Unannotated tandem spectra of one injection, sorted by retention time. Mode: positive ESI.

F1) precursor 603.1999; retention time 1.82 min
mz,intensity
441.1436,999
318.0650,231
279.0904,212
442.1492,203
186.0325,201
254.1047,180
112.0518,171
136.0599,145
124.0870,135
321.1009,100
108.0454,99
161.0614,96
216.0342,95
443.1399,88
156.0113,84
125.0936,82
238.1077,80
603.1995,78
216.0885,74
192.0793,73
204.0453,72
236.0858,70
252.0904,67
198.0205,65
346.1587,65
256.1025,64
152.0578,63
362.7257,59

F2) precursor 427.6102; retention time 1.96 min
mz,intensity
136.0627,999
152.0572,293
112.0512,288
216.0899,117
187.1054,117
161.0535,87
84.0830,77
217.0927,70
155.0798,64
191.1171,64
81.0373,62
137.0624,56
202.0854,55
70.0678,52
267.1662,51
162.0936,50
204.1411,49
217.1252,47
370.1966,47
351.2326,46
253.1492,45
121.0766,43
130.9989,43
86.0957,43
339.1301,43
395.2417,43
119.0324,42
177.0701,41

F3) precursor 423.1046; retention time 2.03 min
mz,intensity
136.0613,999
112.0508,806
81.0331,158
216.0890,158
127.0512,84
239.1374,80
137.0639,68
225.0827,68
86.0613,64
152.0613,61
188.0732,61
231.1232,56
393.9840,49
127.0895,48
302.1042,47
308.1711,47
221.0935,46
69.0333,46
84.0439,45
340.1741,43
346.1966,42
192.0748,41
373.1040,40

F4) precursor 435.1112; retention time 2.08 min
mz,intensity
136.0613,999
81.0345,198
112.0522,113
173.0921,75
143.0835,65
70.0671,63
159.0939,62
142.0777,58
312.1213,58
127.0522,53
266.1283,50
216.0882,49
137.0630,48
126.0660,46
240.1575,46
297.0660,42

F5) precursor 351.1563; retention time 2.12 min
mz,intensity
351.1540,999
247.1075,205
307.1296,199
161.0685,163
308.1375,154
86.0972,141
349.1812,137
303.1376,130
113.1069,126
120.0793,126
136.0723,126
104.0714,117
170.0588,117
248.1116,117
116.0696,115
192.0760,114
116.0289,112
233.0982,108
187.0871,107
204.0899,107
95.0607,103
159.0810,103
68.0518,99
315.1286,97
335.1753,95
183.1452,93
229.0968,92
259.1095,89

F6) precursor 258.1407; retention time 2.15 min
mz,intensity
98.9755,999
184.0725,242
132.9571,179
158.9964,157
124.9971,130
198.0901,104
104.1082,67
85.0289,56
140.0074,55
142.9531,54
229.1462,54
155.9743,43

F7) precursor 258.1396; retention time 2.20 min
mz,intensity
98.9754,999
184.0724,262
116.9845,135
132.9610,129
104.1078,121
125.0022,110
86.0978,108
158.9957,91
111.9842,90
226.0878,80
155.9741,76
198.0916,75
84.0813,72
155.1265,69
142.9523,68
114.9505,66
177.0071,56
157.1253,52
139.1321,50
112.0811,49
154.1197,47
152.9279,44
154.0442,44
197.1037,44
71.0754,41
161.0509,41

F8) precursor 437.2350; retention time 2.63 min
mz,intensity
437.2361,999
186.0335,154
204.0443,126
152.0603,92
377.0584,90
248.1143,89
250.1053,85
163.0641,78
165.0648,76
175.0631,74
230.1019,70
420.2200,69
317.0389,67
301.0769,65
124.0885,64
144.0645,61
405.1279,59
284.0928,58
264.0600,57
130.0650,54
357.1847,54
232.0949,51
147.0505,50
174.0769,50
222.2176,50
71.0687,47
228.1425,47
306.1495,47

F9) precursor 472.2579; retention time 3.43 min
mz,intensity
472.2574,999
89.0611,105
133.0876,67
312.1218,55
132.1036,54
183.1113,54
110.0715,53
384.4372,50
147.1190,49
86.0984,46
129.1123,46
384.2301,46
333.0317,45
386.2172,42
254.0864,41
378.7203,40
271.1217,39
447.6575,39
273.1835,38
381.1847,38
217.0960,38
298.1091,37
384.1189,36
175.0956,35
306.7190,35
178.1147,34
240.1039,34
297.0988,34

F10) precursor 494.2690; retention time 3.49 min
mz,intensity
494.2701,999
133.0843,100
155.0960,97
213.0819,93
177.1152,78
134.0961,75
89.0601,71
102.0657,66
385.0608,64
334.1896,59
86.0957,58
430.6550,58
307.1461,57
123.0859,56
159.0652,56
295.0559,56
356.2126,55
290.8527,54
152.0661,51
180.0090,51
136.0596,50
170.0640,50
213.1153,50
267.0880,50
269.1214,49
460.2225,49
109.1029,48
140.1035,48

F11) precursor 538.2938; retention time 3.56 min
mz,intensity
538.2980,999
136.0643,126
162.0929,125
84.0822,121
126.0544,107
227.1814,96
275.1706,95
120.0808,91
368.1150,74
366.0986,73
307.1662,71
479.8332,71
201.1234,70
189.9795,69
152.0586,68
89.0626,67
86.0970,58
369.1103,58
334.0066,57
428.1625,57
185.0535,56
468.2526,56
358.0973,54
360.9560,54
87.0432,53
122.0820,53
184.0762,53
199.1068,53

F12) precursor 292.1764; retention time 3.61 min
mz,intensity
136.0616,999
292.1764,399
119.0369,130
84.0843,81
152.0577,75
181.0514,75
137.0672,67
145.0161,57
137.9761,56
170.9112,54
175.0334,53
225.1398,53
115.0086,50
137.0453,50
212.1241,50
85.0411,49
252.9865,49
117.0724,47
192.9639,47
129.0225,44
131.0295,44
236.0282,44
116.9873,42
272.1360,42
249.9831,41
207.0486,40

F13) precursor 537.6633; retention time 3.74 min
mz,intensity
365.1021,999
374.1072,628
356.0972,482
351.0899,337
328.1171,277
373.0996,241
368.1080,218
367.1017,200
528.6657,196
511.1423,157
329.1194,155
320.0883,153
537.6615,149
300.0857,119
342.0841,109
357.0984,108
347.0920,106
402.0846,102
256.0936,100
360.1051,93
216.0897,89
364.0968,89
310.1068,88
70.0650,86
185.1665,85
226.0886,83
384.0748,78
275.1744,77

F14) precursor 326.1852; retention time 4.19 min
mz,intensity
184.0729,999
282.0749,315
125.0001,213
185.0767,108
86.0959,100
252.1596,77
297.0874,65
153.1329,60
166.0630,55
254.0804,55
137.0969,55
154.0773,47
104.0720,45
269.0748,45
122.0935,43
152.0566,43
189.0431,42
280.0566,42
103.0173,40

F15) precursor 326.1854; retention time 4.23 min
mz,intensity
282.0755,999
184.0734,661
254.0801,198
280.0622,173
298.0666,127
226.0503,117
198.0956,91
284.0921,83
124.9979,77
306.1360,73
283.0765,71
186.0786,64
260.0891,62
69.0371,54
104.0731,50
185.0738,50
240.0719,50
166.1184,49
124.0936,47
93.0768,46
85.1035,43
255.0868,43
139.0782,42
285.0979,42
298.1197,41
123.1136,41
205.0100,41

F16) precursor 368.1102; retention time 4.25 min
mz,intensity
368.1107,999
282.0750,171
284.0989,113
359.0078,95
122.0764,72
132.0655,72
174.0784,69
188.0939,68
149.0542,67
295.0857,67
350.1060,67
113.0567,65
202.0853,65
97.0659,64
131.0869,64
138.9727,64
240.1330,61
217.1310,60
168.1114,58
171.9438,58
174.9414,57
289.0731,57
227.1180,56
163.0509,54
184.0696,54
204.0442,54
284.0784,54
329.0214,54

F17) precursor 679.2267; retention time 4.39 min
mz,intensity
352.1149,999
350.0997,227
353.1183,167
351.1039,54

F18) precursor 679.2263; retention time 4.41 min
mz,intensity
352.1150,999
353.1184,173
350.0993,168

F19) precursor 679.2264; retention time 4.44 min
mz,intensity
352.1150,999
350.0994,446
353.1181,146
351.1022,110

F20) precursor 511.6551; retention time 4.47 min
mz,intensity
357.1055,999
348.0986,921
328.0684,636
349.1052,629
312.1222,594
334.0841,534
284.0908,407
358.1130,387
343.0855,293
240.1030,289
356.0961,280
319.0597,279
335.0911,266
340.1060,232
282.0758,224
320.0655,223
342.0845,223
333.0751,217
325.0776,215
312.0567,210
347.0901,206
386.0919,204
352.1160,182
330.0861,177
296.0585,160
313.1327,151
304.0899,137
341.0737,124

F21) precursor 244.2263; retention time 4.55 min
mz,intensity
244.2296,999
179.0031,837
226.0854,743
109.1078,666
140.9636,666
102.9669,651
216.1010,581
163.1461,565
120.9758,558
104.0729,534
124.0255,534
204.8634,534
159.0690,480
145.0108,434
97.1030,418
125.9881,418
132.0188,418
157.0869,418
160.9948,410
179.0276,403
144.0002,395
164.0030,395
117.0006,364
170.0249,364
101.0096,356
165.9140,356
158.0621,349
197.0396,349

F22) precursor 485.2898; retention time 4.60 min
mz,intensity
412.2844,999
337.2527,438
413.2882,341
319.2422,201
158.0813,151
430.2954,148
470.2909,128
338.2545,127
227.1429,119
213.1635,117
209.1323,109
320.2464,64
159.1176,59
227.1784,54
468.2412,51
210.1346,48
431.3025,46
214.1683,45
211.1444,42
147.1153,40

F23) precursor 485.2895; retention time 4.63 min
mz,intensity
412.2839,999
337.2529,528
413.2857,315
319.2424,291
227.1435,226
338.2546,187
209.1328,161
430.2953,159
158.0811,135
199.1479,105
470.2898,82
213.1631,78
159.1179,74
456.2472,72
227.1783,70
431.2990,69
468.2475,67
225.1639,58
223.1481,56
320.2452,56
211.1453,55
210.1344,50
147.1181,46
185.1336,45
175.1497,41
133.1020,40

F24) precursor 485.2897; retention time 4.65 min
mz,intensity
412.2852,999
337.2514,517
413.2878,437
319.2428,306
430.2945,238
158.0809,181
227.1436,166
338.2558,126
213.1642,125
209.1326,116
320.2451,84
199.1479,77
211.1495,75
470.2902,72
227.1786,70
185.1325,69
201.1630,67
159.1154,67
157.0983,63
223.1496,60
210.1357,55
295.2416,52
229.1602,52
431.2994,50
339.2563,49
225.1640,48
145.1000,47
228.1839,46

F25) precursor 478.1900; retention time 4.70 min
mz,intensity
292.1563,999
478.1906,788
291.1484,656
293.1605,226
200.1067,75
277.1364,64
323.1422,46
294.1658,43

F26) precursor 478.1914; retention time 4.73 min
mz,intensity
292.1561,999
291.1496,677
478.1917,577
293.1625,192
200.1071,149
122.0823,99
307.1430,98
57.0770,56
311.1861,52
294.1649,51
310.1109,46
290.1406,45
277.1312,45
71.0530,44
186.0215,41

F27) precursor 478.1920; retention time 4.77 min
mz,intensity
292.1564,999
478.1920,683
291.1480,679
293.1607,220
200.1058,113
277.1336,85
307.1423,67
312.1870,43

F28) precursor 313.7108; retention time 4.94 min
mz,intensity
184.0732,999
187.1065,426
86.0964,168
124.9994,167
256.2625,119
185.0762,51
310.2747,49
267.1114,47
166.0619,43
84.0462,42

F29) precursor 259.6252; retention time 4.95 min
mz,intensity
98.9751,999
158.9959,171
177.0074,85
116.9889,75
123.0796,68
130.0697,54
140.0007,51
145.0772,47
186.0291,41

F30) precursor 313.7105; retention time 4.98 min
mz,intensity
184.0730,999
187.1070,449
124.9999,266
256.2641,179
86.0962,110
268.0971,68
188.0916,59
140.0697,58
185.0791,58
166.0621,53
177.0782,47
188.1118,47
238.0863,47
98.9839,43

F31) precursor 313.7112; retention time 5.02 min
mz,intensity
184.0730,999
187.1085,351
125.0004,337
256.2646,122
188.0923,96
185.0751,85
86.0972,83
177.0795,64
268.0984,64
238.0895,60
266.0767,58
170.0808,47
214.0829,44

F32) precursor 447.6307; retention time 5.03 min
mz,intensity
305.0812,999
314.0862,722
268.0963,583
280.0641,207
298.0750,150
269.1016,135
306.0845,97
342.0659,82
281.0702,76
324.0556,69
316.0842,49
315.0899,41
124.0881,41

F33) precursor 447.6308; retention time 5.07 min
mz,intensity
268.0963,999
305.0811,909
314.0859,768
280.0645,198
304.0980,144
186.0342,93
316.0846,87
298.0768,76
307.0747,72
206.0466,70
269.1020,70
324.0529,63
342.0613,63
240.2385,61
313.1049,60
152.0585,55
315.0924,54
156.8943,51
326.0920,47
86.0596,46
184.0703,44
307.2727,43

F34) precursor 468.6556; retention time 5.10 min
mz,intensity
319.0977,999
328.1026,811
268.0970,395
370.1003,91
468.6544,90
269.1010,83
320.0988,73
388.1130,65
325.0892,52
329.0974,48
322.1066,47
314.0880,42

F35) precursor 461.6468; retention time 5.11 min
mz,intensity
319.0969,999
328.1031,574
268.0959,435
312.0923,160
321.0963,143
329.1051,77
184.0763,72
311.1098,65
400.0954,64
320.0996,52
322.1037,45
269.1000,43
315.0947,43
163.0708,41

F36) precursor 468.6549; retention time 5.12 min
mz,intensity
319.0953,999
328.1016,730
268.0971,543
299.1152,153
468.6572,117
305.0806,112
314.0854,104
322.1077,104
320.0739,93
320.0986,92
412.2836,83
376.0678,79
79.0558,75
269.1079,72
254.0840,69
105.0354,61
124.0868,58
280.0674,58
319.9099,58
321.0935,58
268.1381,56
319.2091,55
171.1188,54
310.1055,54
320.2392,54
321.2603,54
358.0930,54
189.0043,53

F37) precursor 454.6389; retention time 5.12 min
mz,intensity
312.0874,999
268.0965,590
321.0945,578
398.0921,350
322.1046,201
356.0780,123
280.0645,99
374.0941,95
269.0999,88
298.0749,77
416.1007,65
299.1043,59
184.0706,51
358.0450,40

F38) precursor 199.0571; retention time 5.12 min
mz,intensity
98.9759,999
116.9867,129
157.9761,68
126.9677,54
143.9561,48
99.9791,48
116.9730,44
118.9687,44
170.0793,44

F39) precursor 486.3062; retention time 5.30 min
mz,intensity
486.3069,999
244.1699,336
240.1604,254
314.1981,137
155.1075,128
184.0730,110
412.2673,99
383.2436,91
168.1416,90
166.1247,87
468.3016,82
258.1688,79
229.1472,78
109.1030,77
332.2082,67
222.1515,61
296.1881,51
413.2692,48
186.1494,44
223.1503,43
117.9735,42
411.1924,41
400.2710,40
154.1238,39
394.2582,39
393.1067,37
185.1285,36
202.1044,36

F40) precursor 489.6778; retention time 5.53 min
mz,intensity
333.1115,999
342.1169,583
319.0958,331
268.0963,248
328.1015,230
489.6776,151
305.0806,143
334.1145,113
314.0852,108
343.1194,60
280.0644,51
370.0949,46

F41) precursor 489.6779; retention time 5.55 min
mz,intensity
333.1115,999
342.1167,558
319.0959,345
268.0967,239
328.1017,230
305.0808,150
489.6772,125
314.0859,110
334.1147,103
343.1206,67
370.0948,47

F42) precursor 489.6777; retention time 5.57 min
mz,intensity
333.1116,999
342.1167,549
319.0957,375
268.0964,328
328.1015,233
305.0804,192
314.0858,124
489.6776,104
334.1143,97
370.0955,61
280.0650,59
269.0995,53
343.1202,51
298.0756,42

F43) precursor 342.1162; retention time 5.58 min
mz,intensity
268.0957,999
340.3582,814
186.2211,436
200.2032,243
269.0985,127
330.0273,96
212.1063,89
184.2061,74
298.0462,64
313.1302,63
83.0845,61
288.0536,61
184.1107,60
241.1084,56
187.2251,56
99.0807,52
210.0884,52
97.0996,51
326.0453,46
270.1052,44
305.0841,44
69.0725,43
184.0728,43
333.1176,43

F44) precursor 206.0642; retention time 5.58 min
mz,intensity
184.1154,999
103.0060,505
118.0648,366
140.9559,350
164.0675,199
84.9409,191
185.1143,179
168.0817,175
144.0797,167
141.0064,163
101.0200,155
156.0789,155
198.0533,151

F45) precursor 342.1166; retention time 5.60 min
mz,intensity
340.3562,999
268.0972,739
186.2216,644
269.0997,140
184.2062,101
326.0459,83
313.1305,75
184.1125,73
187.2252,69
202.2197,64
212.1050,64
200.2015,62
296.0381,56
298.0499,55
97.1018,53
333.1112,52
213.1105,50
319.0975,49
95.0867,48
280.0655,48
327.0822,44
296.0903,41

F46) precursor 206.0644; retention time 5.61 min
mz,intensity
184.1115,999
185.1124,292
84.9976,224
172.0425,211
177.0531,185
132.9972,152
103.0065,143
106.0530,143
154.0776,130
164.0737,126

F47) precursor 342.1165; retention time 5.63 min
mz,intensity
268.0961,999
340.3570,830
186.2216,228
269.1022,198
212.1070,160
200.2003,102
319.0979,85
298.0735,68
326.0425,63
184.1107,55
298.1094,54
240.1035,46
85.0658,41
202.2182,41
241.1047,41

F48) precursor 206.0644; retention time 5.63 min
mz,intensity
184.1109,999
185.1178,443
82.9807,395
122.9791,317
145.0109,251
156.0753,245
98.9736,239
104.9920,227

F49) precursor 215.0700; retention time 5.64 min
mz,intensity
184.1120,999
212.1058,723
188.1093,171
142.9537,97
185.1154,91
56.9746,84
172.1102,83
84.9975,80
114.9474,77
98.9767,72
179.0363,69
124.9897,68
196.1126,66
98.0640,65
143.9512,63
182.0952,59
132.9609,55
107.0493,54
149.9971,54
146.0729,52

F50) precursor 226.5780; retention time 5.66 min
mz,intensity
179.0580,999
184.1120,978
185.1150,759
208.0605,525
101.0089,468
101.9495,427
80.0527,421
207.0558,338
213.1086,328
82.9979,302
171.1558,291
196.0332,281
109.0996,276
97.0674,265
126.9684,255
159.0670,250
174.0224,250
171.1188,239
107.0847,234
113.9791,234
116.9735,234
128.9650,234
91.0555,224
102.9549,224
97.0999,219
184.0762,219
181.1000,213
95.0878,208

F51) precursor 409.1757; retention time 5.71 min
mz,intensity
320.2579,999
91.0550,386
300.1955,160
72.0816,131

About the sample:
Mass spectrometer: impact
Study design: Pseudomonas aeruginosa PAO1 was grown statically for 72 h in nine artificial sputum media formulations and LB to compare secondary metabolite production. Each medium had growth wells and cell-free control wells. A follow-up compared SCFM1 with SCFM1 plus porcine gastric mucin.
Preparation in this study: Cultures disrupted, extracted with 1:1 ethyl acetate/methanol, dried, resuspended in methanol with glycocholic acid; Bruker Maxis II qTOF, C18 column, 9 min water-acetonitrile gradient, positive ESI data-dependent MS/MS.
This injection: setting: static 24-well plate, 37 C; medium: Soothill artificial sputum medium; time: 72 h; run type: medium control
Project: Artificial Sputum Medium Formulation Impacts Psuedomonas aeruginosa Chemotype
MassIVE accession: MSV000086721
